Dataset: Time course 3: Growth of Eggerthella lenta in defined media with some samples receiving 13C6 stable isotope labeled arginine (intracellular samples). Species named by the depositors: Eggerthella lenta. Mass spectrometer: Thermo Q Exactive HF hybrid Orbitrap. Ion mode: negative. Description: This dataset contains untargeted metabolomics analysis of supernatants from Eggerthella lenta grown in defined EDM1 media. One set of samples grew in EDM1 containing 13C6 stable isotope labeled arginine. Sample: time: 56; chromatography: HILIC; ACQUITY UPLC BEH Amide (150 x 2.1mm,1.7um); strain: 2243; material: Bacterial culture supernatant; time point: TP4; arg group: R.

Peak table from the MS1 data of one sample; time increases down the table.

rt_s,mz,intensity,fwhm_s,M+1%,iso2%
115,317.8306,3.5e4,37,-,-
115,172.8680,2.6e4,36,-,-
115,146.9447,1.4e4,10,-,-
115,342.8539,1.4e4,39,-,-
115,165.0013,1.2e4,28,-,-
115,244.1378,8.3e4,30,18,-
115,146.9455,1.4e4,7,-,-
117,190.8809,3.3e4,53,-,-
117,146.9068,2.5e4,10,-,-
117,486.7669,1.3e4,21,-,-
117,417.8552,1.2e4,5,-,-
118,217.1083,3.7e4,5,-,-
118,195.9536,3.2e4,11,-,-
118,112.9717,2.9e4,6,-,-
118,92.9201,1.4e4,35,-,-
118,112.9811,1.3e4,10,-,-
118,223.9007,1.2e4,33,-,-
119,91.0196,5.7e4,12,-,-
119,102.9335,1.9e4,6,-,-
119,269.8453,1.7e4,32,-,-
121,103.9200,8.5e4,4,-,-
121,201.0770,2.7e4,5,-,-
121,220.8732,1.2e4,20,-,-
121,117.0558,1.0e5,6,-,-
121,186.8978,1.0e5,16,-,-
121,366.8577,7.8e4,56,-,-
121,182.9194,7.1e4,12,-,-
121,96.9602,5.6e4,43,-,-
121,211.9149,3.3e4,12,-,-
121,263.9197,3.1e4,11,-,-
121,212.0201,2.4e4,25,-,-
121,192.9330,2.0e4,14,-,-
121,314.8178,1.8e4,11,-,-
121,358.8271,1.7e4,15,-,-
121,302.8988,1.5e4,6,-,-
121,297.8697,1.4e4,5,-,-
122,292.8966,1.6e5,13,-,-
122,130.0510,1.2e5,28,-,-
122,252.9165,8.8e4,8,-,-
122,282.8413,8.8e4,13,-,-
122,228.9047,8.7e4,11,-,-
122,383.8482,6.6e4,8,-,-
122,341.8364,6.3e4,8,-,-
122,222.8302,6.0e4,11,-,-
122,172.0981,6.0e4,8,-,-
122,370.8394,5.7e4,10,-,-
122,134.8947,5.3e4,9,-,-
122,221.8747,4.5e4,9,-,-
122,163.9137,4.1e4,9,-,-
122,243.8849,4.0e4,8,-,-
122,188.8949,4.0e4,14,-,-
122,234.8560,3.6e4,8,-,-
122,372.8398,3.3e4,9,-,-
122,368.8579,3.1e4,29,-,-
122,87.9254,2.8e4,45,-,-
122,237.8865,2.6e4,9,-,-
122,136.8917,2.3e4,10,-,-
122,186.9058,2.2e4,14,-,-
122,226.8244,2.1e4,10,-,-
122,355.8211,1.7e4,14,-,-
122,244.9753,1.6e4,3,-,-
122,101.9250,1.5e4,7,-,-
122,181.9117,1.5e4,5,-,-
122,65.0145,1.5e4,18,-,-
122,337.8792,1.2e4,5,-,-
122,370.8529,1.2e4,6,-,-
123,163.9289,1.5e5,11,-,-
123,209.9190,7.3e4,8,-,-
123,180.9192,6.3e4,12,-,-
123,232.8591,5.2e4,9,-,-
123,197.9064,3.3e4,8,-,-
123,223.9121,2.6e4,8,-,-
123,288.9123,2.2e4,8,-,-
123,165.9293,2.0e4,10,-,-
123,118.9267,1.7e4,9,-,-
123,211.9216,1.4e4,8,-,-
123,237.9306,1.4e4,42,-,-
123,60.7251,1.3e4,5,-,-
123,384.8469,1.3e4,38,-,-
123,241.9720,1.2e5,8,-,-
123,243.9728,4.0e4,8,-,-
123,104.9281,3.8e4,8,-,-
123,245.8243,2.9e4,8,-,-
123,250.9201,2.1e4,14,-,-
123,233.1547,2.1e4,12,-,-
123,367.8584,1.8e4,11,-,-
123,182.9887,1.7e4,33,-,-
123,185.8961,1.5e4,8,-,-
123,156.0304,1.3e4,100,-,-
124,216.9362,1.6e4,12,-,-
125,213.9169,2.0e5,8,-,-
125,226.9093,1.8e5,14,-,-
125,336.8795,1.7e5,6,-,-
125,215.8809,1.2e5,14,-,-
125,249.8490,1.0e5,8,-,-
125,276.8681,9.2e4,6,-,-
125,269.9070,7.7e4,8,-,-
125,265.9123,6.2e4,7,-,-
125,251.8461,6.2e4,8,-,-
125,273.8838,6.0e4,6,-,-
125,162.9400,5.9e4,8,-,-
125,311.8576,5.9e4,8,-,-
125,62.9854,5.5e4,5,-,-
125,218.0492,5.3e4,8,-,-
125,319.8892,4.0e4,7,-,-
125,315.9305,3.7e4,8,-,-
125,245.9670,3.5e4,7,-,-
125,382.8398,3.5e4,3,-,-
125,166.8918,3.0e4,12,-,-
125,242.9620,2.8e4,5,-,-
125,124.9840,2.8e4,10,-,-
125,223.8726,2.7e4,10,-,-
125,246.9277,2.6e4,16,-,-
125,184.9150,2.6e4,14,-,-
125,178.9160,2.4e4,11,-,-
125,343.8374,2.3e4,7,-,-
125,198.9045,2.2e4,6,-,-
125,102.9335,1.9e4,4,-,-
125,233.8787,1.9e4,6,-,-
125,61.4751,1.9e4,8,-,-
125,286.8356,1.7e4,14,-,-
125,201.9061,1.6e4,8,-,-
125,214.8647,1.4e4,6,-,-
125,60.4751,1.9e5,8,-,-
125,309.8604,1.8e5,8,-,-
125,60.4761,1.7e5,7,-,-
125,149.9129,1.7e5,7,-,-
125,161.9137,1.5e5,6,-,-
125,122.8941,1.3e5,12,-,-
125,193.9108,1.3e5,8,-,-
125,259.8777,9.0e4,7,-,-
125,224.8273,7.3e4,8,-,-
125,284.8384,7.1e4,11,-,-
125,286.8970,7.0e4,6,-,-
125,60.9753,7.0e4,8,-,-
125,60.9763,5.6e4,8,-,-
125,249.9221,5.3e4,16,-,-
125,214.8235,5.3e4,10,-,-
125,316.9095,4.8e4,11,-,-
125,385.8482,4.7e4,7,-,-
125,158.0282,4.6e4,8,-,-
125,231.9430,4.4e4,9,-,-
125,303.8871,4.4e4,5,-,-
125,204.9322,4.3e4,13,-,-
125,124.8911,4.2e4,8,-,-
125,222.9137,4.1e4,11,-,-
125,246.8645,4.0e4,7,-,-
125,214.9352,3.9e4,8,-,-
125,202.9291,3.9e4,56,-,-
125,365.8495,3.4e4,9,-,-
125,205.9234,3.4e4,11,-,-
125,379.8660,3.2e4,8,-,-
125,190.8787,3.0e4,6,-,-
125,250.8921,3.0e4,6,-,-
125,212.0165,3.0e4,6,-,-
125,355.8501,2.8e4,49,-,-
125,61.4742,2.8e4,8,-,-
125,206.9220,2.7e4,10,-,-
125,278.8650,2.6e4,6,-,-
125,199.8052,2.6e4,10,-,-
125,165.9091,2.4e4,7,-,-
125,245.9625,2.4e4,5,-,-
125,194.9060,2.4e4,11,-,-
125,260.8972,2.4e4,4,-,-
125,261.8751,2.4e4,6,-,-
125,89.9258,2.2e4,8,-,-
125,165.0405,2.2e4,5,-,-
125,135.9187,2.2e4,8,-,-
125,212.1295,2.2e4,8,-,-
125,231.8671,1.8e4,8,-,-
125,199.9021,1.8e4,5,-,-
125,333.8995,1.8e4,7,-,-
125,119.9238,1.7e4,11,-,-
125,265.9197,1.7e4,7,-,-
125,230.9027,1.6e4,8,-,-
125,220.9269,1.5e4,8,-,-
125,114.0383,1.4e4,11,-,-
125,369.8718,1.3e4,8,-,-
125,188.9041,1.3e4,11,-,-
126,324.8462,4.7e4,10,-,-
126,180.0338,2.7e4,13,-,-
126,219.9301,1.6e4,19,-,-
127,90.9875,5.1e4,5,-,-
127,294.8967,3.7e4,13,-,-
127,214.9411,2.8e4,8,-,-
127,204.0668,2.8e4,9,-,-
127,146.9072,2.1e4,12,-,-
128,112.9644,2.6e4,17,-,-
128,292.8704,2.4e4,19,-,-
129,213.8837,5.9e4,16,-,-
129,113.0085,2.4e4,11,-,-
129,376.8360,1.4e4,5,-,-
130,353.8493,3.5e4,52,-,-
130,218.8765,3.4e4,39,-,-
130,146.9718,2.2e4,10,-,-
130,102.9335,2.1e4,4,-,-
130,403.8319,1.8e4,10,-,-
130,190.9183,1.8e4,14,-,-
130,118.9261,1.6e4,12,-,-
130,342.8536,1.5e4,15,-,-
